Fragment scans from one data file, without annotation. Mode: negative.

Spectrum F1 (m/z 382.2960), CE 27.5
n;m/z (Th);rel_int
1;59.0138;100

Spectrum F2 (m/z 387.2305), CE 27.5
n;m/z (Th);rel_int
1;54.1033;20
2;57.3161;23
3;59.0136;55
4;61.9884;50
5;69.4959;100
6;81.4076;26
7;93.4623;23
8;125.0957;22
9;301.5565;31

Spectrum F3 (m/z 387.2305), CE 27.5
n;m/z (Th);rel_int
1;59.0136;100
2;61.9882;48
3;69.9413;37
4;69.9449;84
5;141.0170;62
6;385.7188;29

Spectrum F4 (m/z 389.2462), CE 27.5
n;m/z (Th);rel_int
1;69.0605;100
2;69.0645;36
3;253.8639;22
4;351.3063;23

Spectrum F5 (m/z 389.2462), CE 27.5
n;m/z (Th);rel_int
1;61.9882;100
2;191.0571;56
3;215.0295;45
4;215.9656;43
5;304.2074;46

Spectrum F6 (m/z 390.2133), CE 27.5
n;m/z (Th);rel_int
1;61.9883;100

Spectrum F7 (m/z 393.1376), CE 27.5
n;m/z (Th);rel_int
1;99.9258;4
2;100.9336;43
3;115.9208;100
4;116.9209;5

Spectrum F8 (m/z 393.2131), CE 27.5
n;m/z (Th);rel_int
1;59.0138;100

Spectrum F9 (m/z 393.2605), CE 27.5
n;m/z (Th);rel_int
1;61.9883;100

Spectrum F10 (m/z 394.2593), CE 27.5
n;m/z (Th);rel_int
1;69.2035;100
2;69.2077;52
3;70.2619;23
4;75.5152;22
5;86.4344;23
6;98.2186;46
7;98.2254;87
8;105.7290;27
9;317.0749;27

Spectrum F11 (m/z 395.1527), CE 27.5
n;m/z (Th);rel_int
1;100.9336;49
2;115.9207;100
3;116.9209;4

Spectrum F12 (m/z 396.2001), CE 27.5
n;m/z (Th);rel_int
1;61.9883;100
2;396.2001;6

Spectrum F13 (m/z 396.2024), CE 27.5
n;m/z (Th);rel_int
1;59.0138;100

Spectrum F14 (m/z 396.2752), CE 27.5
n;m/z (Th);rel_int
1;64.9722;26
2;96.9600;91
3;99.9260;55
4;118.8997;100
5;137.1264;29
6;313.9026;28

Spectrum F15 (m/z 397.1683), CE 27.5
n;m/z (Th);rel_int
1;100.9336;46
2;115.9207;100
3;116.9209;5

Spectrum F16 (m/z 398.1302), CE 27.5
n;m/z (Th);rel_int
1;61.9883;100

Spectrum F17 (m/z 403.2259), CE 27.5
n;m/z (Th);rel_int
1;59.0137;30
2;61.9883;100
3;96.9598;12
4;177.9415;12
5;273.8821;12
6;365.1399;18

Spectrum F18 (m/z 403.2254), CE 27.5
n;m/z (Th);rel_int
1;53.0472;15
2;59.0135;37
3;61.9882;100
4;96.9600;15
5;144.1687;20
6;181.1009;17
7;245.8832;15
8;316.3576;17

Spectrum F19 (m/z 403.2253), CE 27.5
n;m/z (Th);rel_int
1;61.9883;100
2;78.9588;24
3;91.0600;12
4;273.7955;12
5;276.0521;12
6;311.9409;13
7;361.3948;12

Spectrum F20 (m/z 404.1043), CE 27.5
n;m/z (Th);rel_int
1;61.9883;100

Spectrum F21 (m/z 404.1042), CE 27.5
n;m/z (Th);rel_int
1;61.9883;100

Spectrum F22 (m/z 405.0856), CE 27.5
n;m/z (Th);rel_int
1;59.0137;5
2;61.9883;100

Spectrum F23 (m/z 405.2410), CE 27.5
n;m/z (Th);rel_int
1;61.9882;100
2;69.9824;20
3;70.1016;24
4;87.0088;35
5;96.9596;29
6;104.9098;22
7;116.9286;28
8;369.8459;27

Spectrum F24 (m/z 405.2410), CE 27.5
n;m/z (Th);rel_int
1;59.0137;36
2;61.9882;63
3;65.4063;27
4;69.4363;100
5;69.4400;47
6;82.4531;21
7;82.7786;21
8;85.4831;24
9;94.5714;23
10;98.2270;41
11;332.8596;25

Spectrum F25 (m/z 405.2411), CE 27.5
n;m/z (Th);rel_int
1;59.0138;35
2;61.9882;100
3;136.9756;30
4;274.8163;34

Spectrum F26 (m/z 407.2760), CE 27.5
n;m/z (Th);rel_int
1;61.9883;100

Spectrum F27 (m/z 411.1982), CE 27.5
n;m/z (Th);rel_int
1;61.9883;100

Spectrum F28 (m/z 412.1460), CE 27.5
n;m/z (Th);rel_int
1;61.9883;100

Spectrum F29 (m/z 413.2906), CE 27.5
n;m/z (Th);rel_int
1;59.0138;100

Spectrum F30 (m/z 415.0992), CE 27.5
n;m/z (Th);rel_int
1;61.9883;100

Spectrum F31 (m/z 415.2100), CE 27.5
n;m/z (Th);rel_int
1;138.0321;5
2;179.0353;5
3;305.2124;5
4;333.2070;100
5;334.2104;11

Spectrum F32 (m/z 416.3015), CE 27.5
n;m/z (Th);rel_int
1;61.9881;31
2;151.0022;27
3;191.0560;63
4;280.2354;100
5;403.1883;27

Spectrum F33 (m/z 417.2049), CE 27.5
n;m/z (Th);rel_int
1;59.0137;59
2;61.9882;61
3;82.9410;42
4;162.8390;100
5;308.7910;43
6;343.2476;53
7;371.0948;59
8;386.1165;56
9;387.1220;68

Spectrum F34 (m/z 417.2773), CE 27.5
n;m/z (Th);rel_int
1;75.0146;23
2;128.1304;28
3;150.9594;25
4;152.9950;42
5;183.8920;25
6;281.2480;100

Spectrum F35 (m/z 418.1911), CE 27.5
n;m/z (Th);rel_int
1;61.9882;4
2;138.0325;6
3;166.0266;5
4;179.0347;6
5;193.0504;4
6;291.0913;9
7;305.2128;6
8;333.2069;100
9;334.2110;8
10;359.1533;7

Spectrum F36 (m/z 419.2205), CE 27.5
n;m/z (Th);rel_int
1;59.0138;20
2;61.9883;42
3;69.8857;35
4;122.0372;15
5;149.0611;47
6;193.0499;14
7;209.0598;22
8;213.0925;23
9;237.0549;25
10;239.1088;29
11;240.1154;48
12;241.0878;46
13;243.1034;18
14;254.0944;69
15;269.1166;20
16;281.0462;32
17;343.1345;38
18;377.0231;28
19;387.1241;100
20;389.1765;55

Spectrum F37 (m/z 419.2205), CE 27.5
n;m/z (Th);rel_int
1;59.0135;8
2;61.9882;12
3;65.0671;6
4;67.0811;7
5;108.8807;8
6;149.0606;27
7;160.8422;35
8;162.8390;100
9;191.0354;10
10;240.1155;61

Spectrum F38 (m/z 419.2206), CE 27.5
n;m/z (Th);rel_int
1;59.0140;45
2;102.0238;40
3;119.0503;61
4;121.0297;100
5;135.0451;57
6;136.0532;72
7;164.0487;52
8;172.8812;48
9;241.2754;46
10;299.1313;65
11;340.9694;45
12;368.3794;46
13;386.2941;42

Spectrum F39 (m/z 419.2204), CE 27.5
n;m/z (Th);rel_int
1;59.0137;100
2;61.9882;43
3;69.9698;93
4;73.9175;41
5;121.0296;40
6;145.0293;76
7;235.0305;39

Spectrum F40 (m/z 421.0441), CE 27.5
n;m/z (Th);rel_int
1;59.0138;9
2;71.0138;5
3;99.9258;10
4;100.9336;12
5;115.9208;13
6;116.9286;100
7;117.9286;5
8;377.0547;4
9;421.0440;14

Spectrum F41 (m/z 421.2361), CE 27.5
n;m/z (Th);rel_int
1;61.0560;86
2;61.9882;98
3;142.0037;90
4;278.2576;100
5;283.9364;98

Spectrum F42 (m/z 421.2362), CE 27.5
n;m/z (Th);rel_int
1;55.0791;50
2;59.0136;65
3;61.9882;85
4;75.8889;46
5;100.9456;46
6;121.0297;100
7;122.0329;63
8;381.1728;63

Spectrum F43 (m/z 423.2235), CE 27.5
n;m/z (Th);rel_int
1;59.0138;100

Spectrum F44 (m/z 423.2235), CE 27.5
n;m/z (Th);rel_int
1;59.0138;100

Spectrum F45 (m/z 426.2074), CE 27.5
n;m/z (Th);rel_int
1;99.9258;100
2;115.9206;4
3;171.1391;26
4;254.0614;47
5;426.2078;45

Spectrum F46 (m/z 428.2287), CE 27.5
n;m/z (Th);rel_int
1;59.0138;100

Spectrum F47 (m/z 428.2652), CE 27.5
n;m/z (Th);rel_int
1;59.0137;33
2;61.9883;100
3;99.9256;28
4;118.8999;34
5;134.8945;16
6;392.1263;16

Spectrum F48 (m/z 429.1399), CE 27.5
n;m/z (Th);rel_int
1;59.0138;21
2;61.9883;18
3;71.0137;14
4;85.0294;7
5;89.0245;17
6;101.0246;9
7;107.0503;10
8;108.0217;48
9;109.0296;73
10;113.0245;14
11;134.0374;90
12;135.0453;73
13;149.0608;31
14;152.0116;54
15;153.0194;100
16;153.0556;50
17;161.0247;7
18;178.0271;23
19;193.0506;35
20;297.0972;10
21;315.0721;82
22;429.1431;65

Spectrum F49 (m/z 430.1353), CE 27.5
n;m/z (Th);rel_int
1;61.9883;100

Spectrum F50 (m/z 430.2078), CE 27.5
n;m/z (Th);rel_int
1;64.0067;68
2;66.8806;62
3;109.0295;100
4;116.9300;66
5;137.1589;77
6;153.0193;99
7;287.1033;68

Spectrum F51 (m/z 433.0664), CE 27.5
n;m/z (Th);rel_int
1;158.9976;16
2;161.0134;5
3;186.9924;100
4;301.0241;51

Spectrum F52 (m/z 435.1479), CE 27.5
n;m/z (Th);rel_int
1;52.9723;17
2;61.9880;25
3;69.8903;36
4;69.8937;21
5;78.9590;51
6;93.0348;100
7;93.0395;16
8;152.9956;75
9;163.0637;17
10;183.0814;92
11;419.1216;19
12;435.1500;73

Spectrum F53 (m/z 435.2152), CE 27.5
n;m/z (Th);rel_int
1;59.0138;36
2;61.9882;49
3;73.0297;13
4;87.0447;15
5;113.0248;20
6;191.0556;26
7;336.3455;19
8;377.0169;18
9;435.2137;100

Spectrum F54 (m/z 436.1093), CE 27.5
n;m/z (Th);rel_int
1;59.0137;4
2;61.9883;100

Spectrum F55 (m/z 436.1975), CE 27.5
n;m/z (Th);rel_int
1;59.0138;9
2;61.9883;100

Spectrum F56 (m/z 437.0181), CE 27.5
n;m/z (Th);rel_int
1;59.0138;13
2;71.0139;5
3;99.9259;19
4;100.9336;68
5;115.9208;51
6;116.9286;45
7;117.0348;9
8;119.0503;29
9;145.0293;10
10;152.9653;6
11;163.0401;20
12;168.9598;7
13;201.1132;31
14;202.9799;5
15;210.9703;29
16;218.9755;6
17;246.9702;15
18;253.0933;7
19;262.9650;5
20;323.1345;5
21;357.0071;100
22;358.0092;12

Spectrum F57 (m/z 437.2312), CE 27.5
n;m/z (Th);rel_int
1;59.0137;54
2;61.9883;100
3;93.0343;83
4;142.8277;55
5;291.1969;58
6;309.7318;54
7;310.3019;55
8;327.2174;58
9;340.3473;51
10;437.2299;78

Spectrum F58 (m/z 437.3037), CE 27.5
n;m/z (Th);rel_int
1;52.9025;84
2;62.9796;85
3;196.1960;94
4;371.1247;100
5;434.9106;90

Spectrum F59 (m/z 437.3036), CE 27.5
n;m/z (Th);rel_int
1;124.0450;73
2;195.9198;74
3;203.8110;85
4;317.7098;100

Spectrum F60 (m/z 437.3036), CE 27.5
n;m/z (Th);rel_int
1;78.9592;78
2;222.7806;70
3;255.2315;83
4;428.2563;100

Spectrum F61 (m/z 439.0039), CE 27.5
n;m/z (Th);rel_int
1;153.0043;10
2;226.9723;5
3;254.9673;25
4;272.9778;14
5;294.9986;16
6;306.9983;4
7;322.9935;29
8;325.0091;50
9;326.0105;5
10;334.9935;8
11;378.9832;100
12;379.9853;9
13;439.0059;6

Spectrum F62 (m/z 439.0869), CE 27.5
n;m/z (Th);rel_int
1;78.9590;45
2;96.9603;27
3;96.9696;100

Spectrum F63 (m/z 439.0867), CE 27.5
n;m/z (Th);rel_int
1;78.9590;44
2;96.9601;31
3;96.9696;100

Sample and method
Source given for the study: Stemona japonica
MS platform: Q Exactive
Study: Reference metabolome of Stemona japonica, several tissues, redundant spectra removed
